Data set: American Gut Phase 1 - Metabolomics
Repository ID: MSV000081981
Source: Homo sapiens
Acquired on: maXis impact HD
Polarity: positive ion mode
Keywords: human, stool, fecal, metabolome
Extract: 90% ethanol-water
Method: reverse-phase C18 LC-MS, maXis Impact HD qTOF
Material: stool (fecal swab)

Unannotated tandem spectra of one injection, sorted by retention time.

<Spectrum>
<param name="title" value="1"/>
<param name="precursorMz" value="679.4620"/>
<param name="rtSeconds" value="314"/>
<mz_values>85.029 149.132 184.068 238.193 310.683 332.973 335.167 338.245 342.227 349.191 357.154 366.253 619.328 638.343 669.661 676.504 677.299 679.460</mz_values>
<intensity_values>1.9 1.6 2.9 1.5 1.7 1.5 2.7 1.5 1.7 1.7 3.3 1.4 1.6 2.1 1.6 1.9 2.7 100.0</intensity_values>
</Spectrum>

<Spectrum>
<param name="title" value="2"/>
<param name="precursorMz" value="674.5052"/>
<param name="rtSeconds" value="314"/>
<mz_values>117.089 175.132 184.071 213.113 233.166 256.182 257.178 263.028 296.230 343.128 357.148 358.148 375.192 567.288 612.303 657.482 658.480 674.498</mz_values>
<intensity_values>46.0 33.9 41.9 15.5 16.7 17.2 21.3 14.9 16.1 36.2 40.8 19.5 14.9 15.5 16.7 56.3 28.7 100.0</intensity_values>
</Spectrum>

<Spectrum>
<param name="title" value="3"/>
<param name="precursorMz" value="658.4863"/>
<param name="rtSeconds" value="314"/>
<mz_values>99.078 115.075 117.092 135.080 136.932 175.136 203.146 233.174 278.079 291.213 292.234 330.212 359.152 484.352 523.377 566.165 655.356 658.487</mz_values>
<intensity_values>9.4 8.4 100.0 7.2 6.7 27.0 7.0 79.5 8.4 12.0 9.4 8.9 7.2 9.4 8.4 7.7 7.2 11.3</intensity_values>
</Spectrum>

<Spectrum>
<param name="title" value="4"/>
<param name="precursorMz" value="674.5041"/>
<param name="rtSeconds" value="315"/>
<mz_values>117.088 130.996 184.073 233.172 240.126 262.142 277.095 344.240 352.237 357.149 465.340 499.509 606.243 627.392 657.529 658.455 671.343 674.508</mz_values>
<intensity_values>53.0 16.0 24.5 28.0 17.5 17.5 16.5 19.5 16.5 29.5 13.5 13.5 16.0 15.0 17.5 22.0 20.0 100.0</intensity_values>
</Spectrum>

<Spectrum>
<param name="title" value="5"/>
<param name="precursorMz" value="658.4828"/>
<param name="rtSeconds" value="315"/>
<mz_values>115.081 117.091 133.084 149.098 157.023 173.114 175.134 233.175 234.178 343.153 349.250 357.140 367.258 405.024 423.177 477.288 535.344 613.185</mz_values>
<intensity_values>17.7 100.0 11.3 8.2 15.6 16.2 42.1 49.7 7.9 13.1 14.6 7.9 9.1 7.9 8.5 7.9 10.7 8.5</intensity_values>
</Spectrum>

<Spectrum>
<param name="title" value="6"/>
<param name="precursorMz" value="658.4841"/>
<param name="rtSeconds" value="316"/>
<mz_values>115.072 117.057 117.090 118.103 139.110 173.112 175.133 176.139 233.175 289.253 291.215 325.142 335.171 349.242 483.357 501.200 523.388 655.323</mz_values>
<intensity_values>9.4 7.4 100.0 8.7 6.4 7.7 81.3 10.4 29.8 6.8 18.3 8.1 6.8 10.0 7.9 6.8 9.4 10.4</intensity_values>
</Spectrum>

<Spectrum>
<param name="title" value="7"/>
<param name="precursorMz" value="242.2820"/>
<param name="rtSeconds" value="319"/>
<mz_values>95.083 113.133 207.179 218.108 242.282</mz_values>
<intensity_values>5.9 10.0 9.5 4.7 100.0</intensity_values>
</Spectrum>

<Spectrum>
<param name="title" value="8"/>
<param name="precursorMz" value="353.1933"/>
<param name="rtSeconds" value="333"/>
<mz_values>81.072 83.014 95.086 114.940 133.090 141.165 151.146 187.147 255.120 256.728 273.179 293.172 331.292 335.275 338.004 351.204 351.239 353.196</mz_values>
<intensity_values>3.4 4.3 6.0 3.9 3.5 3.5 3.6 2.7 4.3 4.0 3.0 20.4 3.0 3.2 3.0 7.0 3.1 100.0</intensity_values>
</Spectrum>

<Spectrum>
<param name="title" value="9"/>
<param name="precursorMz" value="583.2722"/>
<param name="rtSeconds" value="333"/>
<mz_values>117.068 131.088 145.099 201.163 231.168 275.162 294.005 312.940 403.215 463.231 464.241 519.113 521.273 523.245 524.257 558.004 581.292 583.271</mz_values>
<intensity_values>5.0 4.4 7.7 28.0 4.5 4.6 4.5 4.5 8.6 9.2 18.0 4.7 5.0 21.9 18.2 8.0 11.8 100.0</intensity_values>
</Spectrum>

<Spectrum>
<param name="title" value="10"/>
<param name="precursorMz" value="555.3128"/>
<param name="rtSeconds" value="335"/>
<mz_values>93.067 95.047 123.116 173.135 184.094 206.112 235.020 237.011 252.055 257.187 261.178 313.122 335.220 367.207 387.149 493.237 497.276 555.316</mz_values>
<intensity_values>6.3 6.1 6.1 6.1 9.0 6.6 6.6 7.8 8.5 6.1 7.5 6.1 6.8 6.3 6.6 9.5 7.8 100.0</intensity_values>
</Spectrum>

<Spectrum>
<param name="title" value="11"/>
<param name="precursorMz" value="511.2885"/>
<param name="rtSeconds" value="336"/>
<mz_values>121.984 123.085 131.087 145.097 199.042 215.014 254.163 302.957 327.216 335.017 349.106 427.148 437.181 464.169 486.198 509.227 509.265 511.283</mz_values>
<intensity_values>4.8 6.6 5.7 6.3 5.3 5.5 5.7 5.0 5.9 5.9 5.0 6.1 8.8 8.8 5.0 12.9 8.1 100.0</intensity_values>
</Spectrum>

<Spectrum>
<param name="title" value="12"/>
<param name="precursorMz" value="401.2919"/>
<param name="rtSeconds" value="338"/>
<mz_values>95.082 115.965 118.087 142.082 143.010 166.168 215.063 235.167 247.933 251.168 252.249 274.158 306.197 347.994 373.955 385.239 388.846 401.288</mz_values>
<intensity_values>7.2 5.0 7.8 6.4 5.6 7.2 10.6 9.7 7.8 6.1 5.3 5.3 6.4 6.9 9.2 5.0 4.7 100.0</intensity_values>
</Spectrum>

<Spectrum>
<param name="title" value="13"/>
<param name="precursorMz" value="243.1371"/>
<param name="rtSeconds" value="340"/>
<mz_values>104.057 146.081 239.093 243.134</mz_values>
<intensity_values>39.2 43.1 53.0 100.0</intensity_values>
</Spectrum>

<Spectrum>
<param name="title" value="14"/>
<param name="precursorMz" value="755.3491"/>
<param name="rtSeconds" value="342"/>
<mz_values>133.100 145.106 185.130 242.289 253.197 366.157 397.215 455.256 573.299 640.371 675.333 693.335 695.315 697.344 738.410 739.092 753.380 755.356</mz_values>
<intensity_values>10.3 8.8 12.4 10.9 21.1 9.1 9.1 9.1 16.9 9.1 9.1 25.1 16.9 9.1 13.3 10.0 27.8 100.0</intensity_values>
</Spectrum>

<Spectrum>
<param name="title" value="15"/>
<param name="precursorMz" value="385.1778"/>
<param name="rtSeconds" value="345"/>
<mz_values>79.057 153.130 167.148 175.136 247.933 259.139 263.976 340.211 341.195 351.212 355.223 357.973 359.216 359.991 361.225 369.282 383.250 385.180</mz_values>
<intensity_values>11.6 8.5 9.2 11.9 5.5 10.6 14.3 7.2 6.8 14.7 6.1 9.9 6.1 6.5 18.4 9.6 5.5 100.0</intensity_values>
</Spectrum>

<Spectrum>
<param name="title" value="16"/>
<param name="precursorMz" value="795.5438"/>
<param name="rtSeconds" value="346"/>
<mz_values>119.100 157.104 176.130 223.149 228.129 279.976 346.035 371.147 407.270 489.244 509.703 687.108 712.380 737.390 747.528 775.603 792.582 795.549</mz_values>
<intensity_values>2.5 2.1 2.2 2.4 1.8 1.7 2.0 3.3 2.0 2.6 1.8 2.2 1.8 2.1 1.8 2.0 2.6 100.0</intensity_values>
</Spectrum>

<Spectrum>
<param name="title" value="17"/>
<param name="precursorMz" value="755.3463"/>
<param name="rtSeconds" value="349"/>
<mz_values>133.099 151.053 191.140 253.199 313.209 381.235 403.146 575.278 576.298 635.310 636.306 695.317 696.328 752.485 753.272 753.365 753.501 755.339</mz_values>
<intensity_values>7.1 8.3 7.6 17.9 12.2 7.6 7.3 7.3 9.4 14.9 15.1 20.6 22.7 8.0 7.3 41.5 47.5 100.0</intensity_values>
</Spectrum>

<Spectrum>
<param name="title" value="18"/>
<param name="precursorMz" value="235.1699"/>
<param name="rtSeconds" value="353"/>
<mz_values>119.048 123.040 135.089 159.010 179.103 192.188 208.006 211.947 235.167</mz_values>
<intensity_values>8.8 10.9 10.0 8.8 20.5 13.0 13.9 9.1 100.0</intensity_values>
</Spectrum>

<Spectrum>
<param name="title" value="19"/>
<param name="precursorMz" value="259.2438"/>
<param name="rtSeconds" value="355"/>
<mz_values>212.242 230.219 230.248 231.252 240.232 241.238 259.248</mz_values>
<intensity_values>6.2 6.7 100.0 15.1 32.5 3.8 28.7</intensity_values>
</Spectrum>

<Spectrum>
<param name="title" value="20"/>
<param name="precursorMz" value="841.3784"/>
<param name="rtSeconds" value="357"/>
<mz_values>143.084 155.091 167.077 227.086 279.212 290.215 481.260 542.277 551.270 600.310 715.306 721.364 781.301 781.366 782.349 837.432 839.417 841.382</mz_values>
<intensity_values>6.0 6.0 7.2 5.6 6.1 6.0 6.4 7.1 5.6 8.4 5.8 9.2 7.7 14.2 6.4 6.8 7.4 100.0</intensity_values>
</Spectrum>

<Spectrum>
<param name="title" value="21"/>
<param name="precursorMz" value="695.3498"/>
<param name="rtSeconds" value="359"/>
<mz_values>85.105 103.077 114.062 159.117 194.995 197.157 370.151 385.177 407.184 458.253 515.317 516.052 517.293 552.536 611.233 622.072 637.333 693.358</mz_values>
<intensity_values>56.5 44.9 44.9 47.8 47.8 53.6 44.9 46.4 50.7 66.6 44.9 46.4 81.2 71.0 47.8 55.1 100.0 43.5</intensity_values>
</Spectrum>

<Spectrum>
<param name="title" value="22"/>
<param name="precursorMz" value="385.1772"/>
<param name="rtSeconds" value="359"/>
<mz_values>85.066 111.079 133.061 147.112 161.139 168.076 205.158 205.182 263.201 299.799 308.790 328.247 331.780 361.014 385.178</mz_values>
<intensity_values>9.5 4.7 7.4 10.0 8.2 6.1 7.1 5.0 4.7 6.3 11.1 6.8 7.1 10.5 100.0</intensity_values>
</Spectrum>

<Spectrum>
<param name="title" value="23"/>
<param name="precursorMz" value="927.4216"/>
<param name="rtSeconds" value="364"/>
<mz_values>95.047 128.063 130.079 180.095 224.139 258.995 339.293 365.251 385.183 506.117 507.287 627.311 807.383 867.407 869.400 924.812 925.456 927.425</mz_values>
<intensity_values>9.8 9.5 9.2 9.2 8.9 8.9 17.3 12.6 15.6 9.8 11.7 9.5 16.5 23.5 8.9 10.6 19.3 100.0</intensity_values>
</Spectrum>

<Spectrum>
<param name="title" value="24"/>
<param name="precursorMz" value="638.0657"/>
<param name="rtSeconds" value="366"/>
<mz_values>85.101 87.045 89.061 121.066 127.145 133.086 144.077 149.096 188.106 221.137 291.237 311.211 407.201 408.204 451.221 636.074 636.409 638.061</mz_values>
<intensity_values>29.9 34.6 66.4 57.0 29.4 68.7 43.0 41.6 30.8 53.8 39.3 33.6 37.8 38.8 33.2 42.1 39.7 100.0</intensity_values>
</Spectrum>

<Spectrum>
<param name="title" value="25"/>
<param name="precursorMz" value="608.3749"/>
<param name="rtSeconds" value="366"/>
<mz_values>89.060 117.089 133.087 165.088 177.111 213.133 221.141 229.196 247.207 289.190 291.228 407.203 451.228 551.270 601.045 603.052 605.418 606.738</mz_values>
<intensity_values>100.0 16.6 56.1 19.6 64.1 14.1 58.0 19.1 15.2 20.4 17.4 25.4 14.6 16.3 14.4 14.9 25.4 20.4</intensity_values>
</Spectrum>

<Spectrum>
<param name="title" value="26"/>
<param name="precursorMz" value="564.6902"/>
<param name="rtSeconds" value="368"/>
<mz_values>85.099 87.046 89.059 121.064 133.087 149.097 155.099 177.110 188.104 199.094 247.204 254.143 287.139 333.211 451.240 495.253 561.394 564.688</mz_values>
<intensity_values>33.8 19.5 83.3 27.3 100.0 17.6 14.7 36.9 39.7 18.9 16.1 20.0 14.3 17.4 15.0 15.0 21.9 17.4</intensity_values>
</Spectrum>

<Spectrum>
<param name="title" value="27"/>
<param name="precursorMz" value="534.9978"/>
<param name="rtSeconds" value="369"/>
<mz_values>89.060 121.074 124.081 133.086 144.075 166.090 177.111 188.105 204.113 210.119 221.135 265.170 291.233 311.210 355.227 407.204 451.217 529.660</mz_values>
<intensity_values>52.2 15.8 17.8 100.0 19.5 21.2 63.0 18.6 25.1 24.0 39.0 16.4 23.4 19.8 19.5 32.5 28.5 18.4</intensity_values>
</Spectrum>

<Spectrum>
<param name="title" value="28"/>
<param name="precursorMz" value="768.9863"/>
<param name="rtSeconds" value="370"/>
<mz_values>85.102 89.061 90.063 131.071 133.082 144.078 147.080 177.112 210.116 221.137 247.205 265.162 291.234 451.234 760.475 766.515 767.011 768.990</mz_values>
<intensity_values>16.2 44.8 12.5 11.4 32.9 12.5 22.7 31.7 12.9 18.4 18.2 11.5 23.1 14.1 12.3 48.7 50.7 100.0</intensity_values>
</Spectrum>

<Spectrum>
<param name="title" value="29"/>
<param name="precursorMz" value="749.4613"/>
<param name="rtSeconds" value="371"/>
<mz_values>87.045 89.060 133.087 135.095 146.094 165.088 166.087 175.093 177.109 221.140 227.198 247.202 265.168 451.229 738.455 739.459 746.971 747.474</mz_values>
<intensity_values>8.8 54.7 25.3 8.4 8.3 11.2 8.7 9.2 17.1 9.7 10.9 13.6 11.3 16.1 9.9 9.3 90.4 100.0</intensity_values>
</Spectrum>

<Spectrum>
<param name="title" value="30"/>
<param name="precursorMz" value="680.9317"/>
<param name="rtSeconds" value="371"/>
<mz_values>85.104 87.044 89.061 121.068 133.085 165.090 177.111 221.142 247.205 265.165 291.230 669.943 672.421 672.931 677.416 678.458 678.961 680.929</mz_values>
<intensity_values>21.1 15.2 39.1 28.1 100.0 16.8 35.5 31.2 37.7 18.4 37.7 17.8 24.6 24.6 30.9 33.8 31.8 94.1</intensity_values>
</Spectrum>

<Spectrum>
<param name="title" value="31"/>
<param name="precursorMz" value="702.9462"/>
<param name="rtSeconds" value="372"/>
<mz_values>89.059 133.085 144.077 166.091 177.114 184.076 199.125 219.126 227.197 247.206 291.229 309.190 407.202 692.455 694.439 694.925 700.470 702.947</mz_values>
<intensity_values>47.0 100.0 30.6 22.4 22.8 18.9 21.5 16.7 15.8 19.2 33.8 14.8 16.9 26.9 20.5 16.4 46.1 86.1</intensity_values>
</Spectrum>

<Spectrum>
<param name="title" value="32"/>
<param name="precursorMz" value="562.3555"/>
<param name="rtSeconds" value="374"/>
<mz_values>89.061 133.088 154.127 155.101 165.088 177.114 210.108 221.142 265.165 291.235 297.158 333.718 388.272 407.209 445.259 499.286 559.313 560.320</mz_values>
<intensity_values>35.3 100.0 32.8 52.9 46.2 29.4 31.9 31.1 29.4 37.8 37.0 29.4 41.2 47.1 31.1 36.1 45.4 36.1</intensity_values>
</Spectrum>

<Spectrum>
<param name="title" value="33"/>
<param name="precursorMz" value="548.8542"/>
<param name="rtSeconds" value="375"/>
<mz_values>89.059 133.085 155.095 177.112 233.125 276.155 291.233 333.715 373.239 412.271 431.292 451.230 489.278 495.258 540.344 540.844 546.365 548.850</mz_values>
<intensity_values>26.1 100.0 24.4 28.6 18.4 25.6 20.1 32.5 24.8 22.6 42.3 21.4 17.9 22.2 62.4 23.9 34.6 58.1</intensity_values>
</Spectrum>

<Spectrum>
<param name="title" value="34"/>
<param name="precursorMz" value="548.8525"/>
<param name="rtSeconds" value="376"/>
<mz_values>85.099 89.061 102.067 121.068 133.087 204.102 231.205 289.194 291.230 369.248 431.276 465.795 471.296 474.793 477.268 508.249 540.350 546.871</mz_values>
<intensity_values>56.2 100.0 40.0 58.1 81.0 45.7 43.8 44.8 42.8 41.9 77.1 40.0 65.7 37.1 72.4 39.0 82.9 37.1</intensity_values>
</Spectrum>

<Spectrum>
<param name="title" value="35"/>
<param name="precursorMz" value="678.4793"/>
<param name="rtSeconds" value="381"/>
<mz_values>89.058 121.066 133.085 147.081 177.110 184.073 247.207 291.228 333.212 375.195 557.341 577.345 597.325 620.176 661.457 675.477 676.453 678.479</mz_values>
<intensity_values>19.3 12.0 38.5 9.7 18.1 72.7 22.1 12.6 6.9 7.6 6.7 6.9 9.9 7.6 18.1 16.2 13.4 100.0</intensity_values>
</Spectrum>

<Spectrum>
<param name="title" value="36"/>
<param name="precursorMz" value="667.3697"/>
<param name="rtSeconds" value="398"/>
<mz_values>133.093 227.186 279.129 367.265 427.278 487.301 488.278 512.830 520.637 545.345 547.327 605.366 606.370 607.352 664.470 665.378 665.477 667.370</mz_values>
<intensity_values>10.4 12.3 12.6 17.3 14.5 20.2 11.0 10.4 12.0 11.0 20.2 23.7 16.4 28.4 57.7 62.8 21.8 100.0</intensity_values>
</Spectrum>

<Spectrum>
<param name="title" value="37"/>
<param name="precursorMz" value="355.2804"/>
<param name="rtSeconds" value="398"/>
<mz_values>81.071 117.076 131.088 149.135 163.126 230.122 239.040 249.220 261.212 296.838 303.299 313.293 331.299 332.310 337.326 350.327 353.273 355.284</mz_values>
<intensity_values>3.6 4.0 4.7 4.0 4.5 3.8 3.3 2.6 2.9 2.7 2.2 4.1 4.0 2.2 2.6 2.5 2.9 100.0</intensity_values>
</Spectrum>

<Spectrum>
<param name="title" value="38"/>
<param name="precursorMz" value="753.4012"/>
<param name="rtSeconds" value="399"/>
<mz_values>105.067 178.118 242.283 311.277 321.242 453.287 507.074 513.334 573.333 574.284 631.372 633.363 693.383 734.341 750.432 751.431 751.527 753.403</mz_values>
<intensity_values>12.6 11.9 13.5 21.6 12.6 13.9 10.6 30.3 22.6 10.6 11.9 12.6 28.7 11.3 14.8 38.7 46.8 100.0</intensity_values>
</Spectrum>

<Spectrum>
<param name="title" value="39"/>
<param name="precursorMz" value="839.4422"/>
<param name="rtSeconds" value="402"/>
<mz_values>109.104 123.071 147.116 183.121 479.343 539.341 597.377 598.377 599.344 659.371 717.379 719.409 779.430 835.430 836.448 836.484 837.476 839.447</mz_values>
<intensity_values>10.4 8.6 10.0 8.3 9.3 11.1 14.4 18.1 11.3 15.3 9.0 11.3 10.9 11.1 10.7 8.8 35.9 100.0</intensity_values>
</Spectrum>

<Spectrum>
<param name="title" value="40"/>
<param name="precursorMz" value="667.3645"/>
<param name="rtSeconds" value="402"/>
<mz_values>147.120 229.977 265.267 427.273 427.308 435.243 456.979 487.307 545.346 547.321 605.358 606.371 607.332 608.339 664.467 665.394 665.468 667.370</mz_values>
<intensity_values>8.8 7.0 8.2 7.0 8.4 8.4 7.8 18.7 10.4 26.5 7.4 8.0 30.1 10.2 7.6 36.1 11.0 100.0</intensity_values>
</Spectrum>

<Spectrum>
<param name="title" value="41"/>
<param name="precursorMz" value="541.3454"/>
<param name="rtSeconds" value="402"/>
<mz_values>115.071 155.104 166.090 175.093 185.077 199.919 210.120 242.282 244.115 297.064 345.218 391.233 411.792 422.956 439.249 530.843 531.861 538.865</mz_values>
<intensity_values>48.4 42.2 57.8 51.6 54.7 54.7 53.1 59.4 51.6 56.3 46.9 54.7 43.8 45.3 56.3 43.8 56.3 100.0</intensity_values>
</Spectrum>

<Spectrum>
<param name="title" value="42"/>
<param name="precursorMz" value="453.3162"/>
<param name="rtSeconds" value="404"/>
<mz_values>85.100 89.061 111.078 124.085 133.087 135.011 164.102 177.113 181.131 199.121 221.141 301.226 352.190 377.184 397.340 422.821 437.232 443.302</mz_values>
<intensity_values>22.2 67.4 22.2 29.2 100.0 29.2 18.8 27.1 18.1 20.8 34.0 22.2 31.2 24.3 20.8 33.3 18.8 20.8</intensity_values>
</Spectrum>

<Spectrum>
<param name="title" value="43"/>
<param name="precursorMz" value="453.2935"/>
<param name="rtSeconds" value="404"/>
<mz_values>80.055 89.061 120.051 133.087 151.076 164.103 166.091 175.076 177.110 188.101 221.136 257.198 309.191 351.213 351.703 362.214 442.305 453.293</mz_values>
<intensity_values>6.0 23.1 3.5 16.4 3.6 4.1 8.1 3.6 12.3 5.6 7.2 3.6 5.4 5.4 5.2 3.8 3.9 100.0</intensity_values>
</Spectrum>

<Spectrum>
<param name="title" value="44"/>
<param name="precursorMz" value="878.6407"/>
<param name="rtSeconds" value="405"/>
<mz_values>85.102 89.057 97.064 123.081 131.070 133.086 134.088 175.070 177.114 269.109 279.283 332.138 403.089 425.371 710.160 858.359 875.605 878.649</mz_values>
<intensity_values>11.9 11.3 9.1 11.3 24.4 20.7 11.3 9.1 12.8 11.9 9.4 10.1 12.8 10.7 9.4 10.4 11.9 100.0</intensity_values>
</Spectrum>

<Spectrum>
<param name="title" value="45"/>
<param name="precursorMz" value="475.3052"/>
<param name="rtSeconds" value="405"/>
<mz_values>83.067 89.062 123.116 133.084 152.127 153.134 177.108 233.226 251.044 257.150 307.111 315.301 363.170 399.676 419.233 455.357 464.319 475.309</mz_values>
<intensity_values>7.0 18.8 10.9 11.5 8.4 9.7 10.0 10.4 21.5 7.0 33.5 7.0 21.7 8.4 22.6 7.0 10.2 100.0</intensity_values>
</Spectrum>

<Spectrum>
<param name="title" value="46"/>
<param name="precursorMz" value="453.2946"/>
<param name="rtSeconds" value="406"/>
<mz_values>85.102 89.060 98.985 117.092 131.074 132.093 133.084 144.081 205.188 255.235 351.192 377.223 406.052 413.279 430.292 450.785 451.272 453.292</mz_values>
<intensity_values>12.2 14.4 5.1 8.6 6.0 6.2 13.5 5.3 5.3 4.7 8.9 7.8 6.0 5.6 5.1 8.6 4.9 100.0</intensity_values>
</Spectrum>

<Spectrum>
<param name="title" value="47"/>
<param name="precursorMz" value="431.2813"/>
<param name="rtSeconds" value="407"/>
<mz_values>89.059 113.130 119.085 133.085 173.078 177.104 189.100 199.133 210.111 283.174 284.036 329.684 330.190 371.222 387.176 414.365 429.284 431.282</mz_values>
<intensity_values>8.5 3.7 4.8 7.0 4.0 3.8 3.3 7.3 3.7 4.9 5.9 4.9 4.6 3.7 2.7 3.5 4.1 100.0</intensity_values>
</Spectrum>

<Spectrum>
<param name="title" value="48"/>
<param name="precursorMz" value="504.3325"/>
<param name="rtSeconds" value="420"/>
<mz_values>80.055 81.064 89.060 108.086 133.085 166.088 177.116 178.117 188.105 257.155 261.023 309.208 414.322 415.244 456.332 477.306 494.343 504.331</mz_values>
<intensity_values>5.0 5.2 22.4 5.8 6.1 5.3 10.7 5.5 4.4 5.6 5.8 4.5 4.5 4.4 4.9 4.7 6.7 100.0</intensity_values>
</Spectrum>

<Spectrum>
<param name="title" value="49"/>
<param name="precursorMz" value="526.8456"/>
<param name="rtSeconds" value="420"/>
<mz_values>89.060 93.075 132.884 133.083 177.107 276.164 309.192 397.227 403.281 417.747 431.708 437.101 523.826 523.865 524.350 524.383 525.341 526.841</mz_values>
<intensity_values>66.8 16.1 20.7 17.1 16.1 15.2 23.5 16.6 23.5 15.7 14.7 17.1 20.3 14.3 24.4 19.8 18.4 100.0</intensity_values>
</Spectrum>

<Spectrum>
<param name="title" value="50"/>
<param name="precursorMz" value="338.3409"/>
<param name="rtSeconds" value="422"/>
<mz_values>82.944 91.020 111.077 111.117 133.084 135.118 137.135 142.112 153.160 237.146 264.188 268.269 296.311 303.299 304.305 310.860 319.146 322.319</mz_values>
<intensity_values>74.4 59.0 56.4 51.3 71.8 61.5 71.8 100.0 69.3 56.4 71.8 53.9 53.9 56.4 64.1 66.7 64.1 56.4</intensity_values>
</Spectrum>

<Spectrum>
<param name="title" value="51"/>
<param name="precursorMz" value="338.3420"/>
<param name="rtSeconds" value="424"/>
<mz_values>76.072 81.070 93.069 97.103 100.075 101.077 109.099 111.114 114.089 121.097 135.111 142.119 155.148 261.258 303.300 304.303 321.326 338.344</mz_values>
<intensity_values>9.1 7.7 7.7 13.1 6.9 7.1 8.3 7.7 8.6 7.4 15.7 16.0 7.1 8.6 12.6 8.6 11.1 100.0</intensity_values>
</Spectrum>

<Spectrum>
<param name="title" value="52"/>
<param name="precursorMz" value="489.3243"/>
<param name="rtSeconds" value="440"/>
<mz_values>87.045 133.082 146.090 155.009 177.115 200.096 254.136 265.165 273.810 276.135 283.266 313.241 351.287 363.317 433.298 478.884 487.352 489.324</mz_values>
<intensity_values>10.0 14.4 8.8 7.3 9.3 5.9 6.1 5.9 6.4 7.8 10.0 8.1 5.6 5.9 6.1 7.6 13.5 100.0</intensity_values>
</Spectrum>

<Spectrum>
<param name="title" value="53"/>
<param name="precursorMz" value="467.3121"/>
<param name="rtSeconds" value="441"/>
<mz_values>89.058 99.081 102.067 131.069 133.087 152.097 177.114 199.127 210.117 233.172 300.301 351.702 423.361 427.296 453.244 456.321 464.803 467.307</mz_values>
<intensity_values>9.4 5.3 6.2 5.9 16.2 6.2 11.6 7.8 6.9 5.0 6.6 6.2 5.2 6.2 5.2 9.1 5.9 100.0</intensity_values>
</Spectrum>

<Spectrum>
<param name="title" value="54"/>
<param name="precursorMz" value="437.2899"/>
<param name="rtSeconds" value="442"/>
<mz_values>80.044 98.984 99.117 116.995 117.958 123.113 142.940 265.168 283.259 284.267 285.232 377.261 378.267 379.214 416.250 417.339 435.316 437.284</mz_values>
<intensity_values>9.8 44.1 6.3 8.6 7.5 7.8 6.1 10.1 20.5 14.1 7.2 15.8 6.3 7.2 8.4 10.4 7.2 100.0</intensity_values>
</Spectrum>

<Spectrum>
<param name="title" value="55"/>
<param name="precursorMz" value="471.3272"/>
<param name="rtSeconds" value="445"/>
<mz_values>116.070 180.173 283.248 293.211 293.978 305.254 313.283 322.294 357.328 367.703 369.230 424.328 433.376 468.376 471.327</mz_values>
<intensity_values>7.5 8.5 6.4 5.2 7.2 6.4 6.4 6.4 7.0 8.2 7.0 5.7 4.9 5.7 100.0</intensity_values>
</Spectrum>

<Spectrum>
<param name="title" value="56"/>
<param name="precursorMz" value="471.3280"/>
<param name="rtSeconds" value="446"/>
<mz_values>109.102 133.086 195.956 205.098 251.051 252.124 289.261 323.315 351.290 369.219 407.748 409.143 409.240 422.921 423.334 468.423 469.302 471.326</mz_values>
<intensity_values>6.7 9.7 6.1 5.8 7.8 8.6 6.7 6.7 6.9 6.9 6.1 9.2 6.7 8.3 7.8 10.6 11.4 100.0</intensity_values>
</Spectrum>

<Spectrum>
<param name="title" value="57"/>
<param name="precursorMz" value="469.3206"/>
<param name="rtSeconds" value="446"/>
<mz_values>188.064 202.035 205.097 206.941 239.143 267.144 309.271 332.295 347.210 407.264 407.292 421.362 439.834 448.875 467.293 467.363</mz_values>
<intensity_values>97.4 66.7 46.2 84.6 59.0 56.4 79.5 48.7 51.3 53.9 71.8 46.2 53.9 41.0 71.8 100.0</intensity_values>
</Spectrum>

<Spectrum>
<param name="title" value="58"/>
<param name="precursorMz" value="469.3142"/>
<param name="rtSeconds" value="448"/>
<mz_values>89.058 107.071 109.100 112.870 126.026 137.092 162.902 175.008 212.247 319.930 363.716 373.162 407.270 413.311 466.293 467.356 467.535 469.312</mz_values>
<intensity_values>1.5 1.4 1.4 1.7 2.2 1.5 1.6 1.5 1.5 2.1 1.7 1.6 1.5 1.4 2.8 1.4 1.7 100.0</intensity_values>
</Spectrum>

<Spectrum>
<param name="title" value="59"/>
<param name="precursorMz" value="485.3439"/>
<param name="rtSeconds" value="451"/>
<mz_values>114.963 180.106 187.146 233.179 367.715 422.214 426.430 427.344 483.340 485.350</mz_values>
<intensity_values>7.4 14.4 9.9 8.0 12.8 6.4 5.1 6.4 10.3 100.0</intensity_values>
</Spectrum>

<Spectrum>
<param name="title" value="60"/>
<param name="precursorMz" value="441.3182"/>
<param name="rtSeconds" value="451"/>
<mz_values>119.090 128.067 149.130 188.130 190.923 321.189 324.076 401.012 404.374 415.166 421.194 423.148 423.333 441.321</mz_values>
<intensity_values>7.9 10.2 9.9 10.2 4.7 4.7 5.8 6.7 6.4 10.2 8.5 7.0 7.0 100.0</intensity_values>
</Spectrum>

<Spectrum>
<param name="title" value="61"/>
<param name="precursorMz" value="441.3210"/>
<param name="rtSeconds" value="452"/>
<mz_values>85.065 93.069 117.086 154.070 167.107 261.258 281.280 319.185 387.138 403.348 439.231 439.267 441.321</mz_values>
<intensity_values>8.2 4.9 5.4 7.3 4.9 5.4 6.8 5.6 4.0 5.4 4.9 4.0 100.0</intensity_values>
</Spectrum>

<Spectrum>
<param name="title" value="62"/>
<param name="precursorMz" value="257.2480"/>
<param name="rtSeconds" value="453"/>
<mz_values>85.103 89.061 90.060 95.079 97.062 101.058 103.077 107.081 117.068 117.093 143.104 145.124 149.134 151.156 159.140</mz_values>
<intensity_values>30.2 100.0 39.7 36.5 44.4 44.4 36.5 39.7 50.8 42.9 65.0 42.9 69.8 61.9 38.1</intensity_values>
</Spectrum>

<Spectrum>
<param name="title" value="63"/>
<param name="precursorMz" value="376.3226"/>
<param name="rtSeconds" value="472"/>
<mz_values>89.060 110.057 111.064 125.099 133.086 177.161 221.068 333.333 376.321</mz_values>
<intensity_values>8.1 12.1 5.8 5.8 4.9 6.6 6.1 5.5 100.0</intensity_values>
</Spectrum>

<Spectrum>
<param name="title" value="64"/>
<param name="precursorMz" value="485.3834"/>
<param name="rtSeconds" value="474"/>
<mz_values>78.046 104.102 107.040 255.114 285.238 311.296 312.291 314.293 377.218 403.341 427.265 429.669 476.775 481.864 483.359 485.388</mz_values>
<intensity_values>5.5 6.6 8.8 6.3 7.4 19.5 7.4 8.2 7.1 6.3 6.0 8.2 5.5 5.5 8.8 100.0</intensity_values>
</Spectrum>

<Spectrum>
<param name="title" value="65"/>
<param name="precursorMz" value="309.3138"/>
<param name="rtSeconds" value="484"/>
<mz_values>81.070 85.096 218.915 224.193 240.272 270.276 291.300 309.317</mz_values>
<intensity_values>41.0 27.7 36.1 22.9 33.7 44.6 43.4 100.0</intensity_values>
</Spectrum>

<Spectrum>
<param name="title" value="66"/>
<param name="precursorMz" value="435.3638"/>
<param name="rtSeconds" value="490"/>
<mz_values>81.070 85.099 98.984 114.137 116.992 149.131 182.159 210.987 214.984 230.983 233.147 249.000 267.170 281.107 284.178 311.291 433.301 433.397</mz_values>
<intensity_values>6.1 4.5 100.0 5.0 14.4 3.6 4.2 4.2 5.0 4.7 4.2 4.8 8.7 4.5 3.7 9.5 6.5 3.9</intensity_values>
</Spectrum>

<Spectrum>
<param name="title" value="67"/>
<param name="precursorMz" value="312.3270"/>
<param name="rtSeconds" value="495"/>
<mz_values>85.100 254.281 270.276 290.896 294.297 310.312 312.328</mz_values>
<intensity_values>5.7 5.3 11.5 3.8 3.4 6.1 100.0</intensity_values>
</Spectrum>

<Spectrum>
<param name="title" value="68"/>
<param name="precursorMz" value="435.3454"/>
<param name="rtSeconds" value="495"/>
<mz_values>98.984 116.995 133.083 144.043 153.055 177.110 178.963 197.011 229.002 253.093 267.176 351.203 394.330 433.312 433.446</mz_values>
<intensity_values>100.0 14.6 4.3 3.9 3.2 3.1 3.1 3.3 3.9 4.4 9.4 5.1 4.0 10.1 3.9</intensity_values>
</Spectrum>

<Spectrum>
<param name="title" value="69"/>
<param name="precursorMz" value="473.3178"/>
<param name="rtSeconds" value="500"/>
<mz_values>98.983 173.033 249.068 250.069 305.129 306.133 361.194 362.196 417.255 418.254 471.322 473.321</mz_values>
<intensity_values>3.3 4.8 57.5 4.4 37.5 11.3 100.0 13.3 43.1 13.3 11.4 64.2</intensity_values>
</Spectrum>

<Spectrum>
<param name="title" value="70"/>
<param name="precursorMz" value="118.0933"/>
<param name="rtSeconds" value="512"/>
<mz_values>116.968 117.948 118.086</mz_values>
<intensity_values>8.0 16.7 100.0</intensity_values>
</Spectrum>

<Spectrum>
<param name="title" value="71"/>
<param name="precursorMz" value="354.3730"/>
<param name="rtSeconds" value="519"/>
<mz_values>109.089 172.175 184.047 184.073 198.143 207.112 236.891 264.272 265.273 284.291 285.298 312.328 313.322 338.353 343.789 345.317 352.219 354.374</mz_values>
<intensity_values>3.6 3.6 3.6 13.4 3.8 3.9 4.1 12.2 7.7 7.8 3.6 3.8 4.1 4.7 6.6 3.2 3.6 100.0</intensity_values>
</Spectrum>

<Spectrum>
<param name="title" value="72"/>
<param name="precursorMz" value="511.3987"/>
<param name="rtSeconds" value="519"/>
<mz_values>99.087 115.074 133.091 134.091 157.120 209.116 283.179 283.309 320.303 446.443 454.215 491.302 508.492 511.400</mz_values>
<intensity_values>5.4 6.1 7.5 8.2 3.8 6.1 4.9 7.0 4.7 7.0 4.0 7.5 9.6 100.0</intensity_values>
</Spectrum>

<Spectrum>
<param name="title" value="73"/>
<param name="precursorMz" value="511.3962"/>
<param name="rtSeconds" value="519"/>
<mz_values>133.089 233.184 256.264 269.847 303.227 313.217 341.208 411.333 465.383 475.340 483.308 490.673 508.345 508.552 508.591 509.479 509.570 511.398</mz_values>
<intensity_values>7.6 5.2 5.6 5.6 5.6 5.9 4.2 6.1 4.3 4.3 5.7 5.2 5.4 5.0 7.3 6.6 4.5 100.0</intensity_values>
</Spectrum>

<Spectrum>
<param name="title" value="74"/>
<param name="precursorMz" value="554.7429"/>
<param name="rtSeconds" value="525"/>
<mz_values>81.031 99.082 108.084 117.092 157.080 175.131 186.126 215.144 233.171 273.186 283.291 291.219 296.273 331.215 331.732 389.248 525.937 552.644</mz_values>
<intensity_values>17.3 12.2 21.5 100.0 11.5 63.5 54.2 15.4 16.7 12.5 11.9 20.5 12.8 18.3 10.6 18.3 10.6 15.4</intensity_values>
</Spectrum>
